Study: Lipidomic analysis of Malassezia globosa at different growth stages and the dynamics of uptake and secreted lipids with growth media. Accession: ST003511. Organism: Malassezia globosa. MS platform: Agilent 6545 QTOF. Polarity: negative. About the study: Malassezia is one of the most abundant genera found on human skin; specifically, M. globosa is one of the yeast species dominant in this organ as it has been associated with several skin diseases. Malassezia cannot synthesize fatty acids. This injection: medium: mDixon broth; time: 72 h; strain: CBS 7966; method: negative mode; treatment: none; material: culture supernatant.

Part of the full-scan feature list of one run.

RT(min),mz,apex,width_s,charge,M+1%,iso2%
24.60,297.048,8.2e3,12,1,34,-
24.61,223.029,1.6e4,12,-,-,-
24.62,293.179,4.4e3,47,-,-,-
24.62,240.061,3.3e3,9,-,-,-
24.62,149.009,2.7e3,20,-,-,-
24.64,453.290,4.6e3,47,-,-,-
24.65,487.310,1.5e4,5,1,34,-
24.65,461.311,2.5e3,5,1,40,-
24.66,165.041,1.1e4,26,-,-,-
24.66,452.296,3.7e3,39,-,-,-
24.66,314.080,3.0e3,16,-,-,-
24.66,509.317,2.7e3,29,-,-,-
24.67,224.029,2.8e3,5,-,-,-
24.68,318.104,3.1e3,4,-,-,-
24.69,131.014,5.1e3,50,-,-,-
24.71,239.060,1.2e4,33,-,-,-
24.73,729.618,4.5e3,53,-,-,-
24.74,487.311,1.0e4,3,-,-,-
24.76,158.012,4.8e3,22,-,-,-
24.77,130.996,1.5e4,131,-,-,-
24.78,305.103,2.5e3,3,-,-,-
24.82,745.612,7.2e3,59,-,-,-
24.83,487.310,7.0e3,3,1,23,-
24.86,104.021,2.5e3,8,-,-,-
24.91,746.616,3.5e3,57,-,-,-
24.92,967.003,1.3e4,101,-,-,-
24.98,103.002,3.6e3,8,-,-,-
25.08,103.057,3.0e3,8,-,-,-
25.09,205.053,1.2e4,97,-,-,-
25.09,130.000,7.1e3,119,-,-,-
25.11,277.055,3.8e3,40,-,-,-
25.33,1033.988,1.6e5,76,1,21,4
25.39,204.056,4.1e3,46,-,-,-
26.14,1033.988,1.4e5,90,-,-,-
26.55,112.986,1.4e4,139,-,-,-
26.78,445.318,3.2e3,25,-,-,-
26.79,293.179,3.0e3,41,-,-,-
26.82,458.318,2.8e3,5,-,-,-
26.83,459.315,5.3e3,7,-,-,-
26.89,248.961,2.9e3,64,-,-,-
26.90,415.308,2.7e3,10,-,-,-
26.92,755.626,3.6e3,13,-,-,-
26.93,487.355,3.3e3,3,-,-,-
26.93,447.314,2.6e3,14,-,-,-
26.93,311.170,2.8e3,15,-,-,-
26.95,325.186,3.3e3,17,-,-,-
26.97,339.201,2.6e3,23,-,-,-
26.97,485.317,5.2e3,18,-,-,-
26.98,132.923,4.5e3,24,-,-,-
26.98,417.323,3.8e3,13,-,-,-
26.99,489.315,6.6e3,19,-,-,-
27.01,487.311,7.7e4,19,1,29,-
27.01,486.313,3.6e4,19,-,-,-
27.05,461.311,1.4e4,17,-,-,-
27.08,515.323,7.9e3,19,-,-,-
27.08,143.901,2.6e3,23,-,-,-
27.09,429.304,2.7e3,16,-,-,-
27.11,514.326,5.0e3,19,-,-,-
27.12,115.920,6.8e3,28,-,-,-
27.12,116.928,2.8e3,27,-,-,-
27.13,462.314,4.4e3,16,1,42,-
27.13,460.314,6.7e3,18,-,-,-
27.13,516.325,3.4e3,21,-,-,-
27.14,531.318,3.7e3,18,-,-,-
27.17,104.001,3.5e3,17,-,-,-
27.23,104.997,6.9e3,22,-,-,-
27.26,131.014,6.3e3,37,-,-,-
27.28,130.017,4.3e3,32,-,-,-
27.31,149.004,3.3e3,25,-,-,-
27.32,159.009,8.8e3,37,-,-,-
27.35,133.009,6.3e3,70,-,-,-
27.35,203.017,3.1e3,28,-,-,-
27.35,202.019,2.8e3,17,-,-,-
27.39,161.004,3.2e3,16,-,-,-
27.40,132.013,4.5e3,43,-,-,-
27.41,158.012,6.5e3,34,-,-,-
27.43,205.014,4.6e3,36,-,-,-
27.45,204.017,3.2e3,29,-,-,-
27.46,1033.988,8.3e4,93,-,-,-
27.68,176.020,2.7e3,18,-,-,-
27.89,223.798,3.2e3,34,-,-,-
27.90,982.990,2.6e3,102,-,-,-
27.99,123.902,5.8e3,91,-,-,-
28.40,135.005,5.2e3,29,-,-,-
28.52,134.009,3.3e3,50,-,-,-
28.67,153.016,2.8e3,38,-,-,-
28.83,966.001,9.7e4,93,-,-,-
28.88,170.833,3.0e3,30,-,-,-
29.08,168.836,2.6e3,10,-,-,-
30.69,966.001,1.0e5,112,-,-,-
30.69,1033.988,8.5e4,111,-,-,-
